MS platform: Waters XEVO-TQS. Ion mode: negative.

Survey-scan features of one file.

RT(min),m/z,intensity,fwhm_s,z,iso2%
9.37,292.633,1.2e6,24,-,-
9.37,198.781,1.1e6,16,-,-
9.37,155.310,7.8e5,24,-,-
9.42,172.468,2.6e6,32,-,-
9.42,172.404,2.3e6,66,-,-
9.42,154.990,2.0e6,90,-,-
9.42,140.777,1.5e6,13,-,-
9.42,208.896,1.5e6,58,-,-
9.42,209.088,1.2e6,47,-,-
9.42,293.209,1.1e6,21,-,-
9.46,94.424,3.4e6,50,-,-
9.46,292.825,1.5e6,40,-,-
9.46,266.897,1.3e6,18,-,-
9.46,136.936,1.2e6,11,-,-
9.46,255.758,1.2e6,45,-,-
9.46,253.005,9.2e5,26,-,-
9.46,398.899,7.8e5,24,-,-
9.51,172.532,2.7e6,32,-,-
9.51,632.092,1.6e6,16,-,-
9.51,118.497,1.0e6,13,-,-
9.55,208.704,1.5e6,47,-,-
9.55,137.064,1.4e6,16,-,-
9.55,59.850,9.6e5,18,-,-
9.59,172.852,3.5e6,58,-,-
9.59,208.832,1.7e6,21,-,-
9.59,136.872,1.1e6,40,-,-
9.59,174.965,9.1e5,26,-,-
9.64,632.348,1.8e6,45,-,-
9.64,208.768,1.5e6,21,-,-
9.64,293.465,9.9e5,21,-,-
9.64,172.340,8.5e5,16,-,-
9.68,96.793,1.6e6,34,-,-
9.68,135.911,1.4e6,32,-,-
9.68,498.823,1.4e6,32,-,-
9.68,226.886,9.9e5,16,-,-
9.68,632.540,9.4e5,24,-,-
9.72,76.497,2.2e6,37,-,-
9.72,154.606,2.2e6,26,-,-
9.72,77.201,2.1e6,32,-,-
9.72,498.951,1.7e6,32,-,-
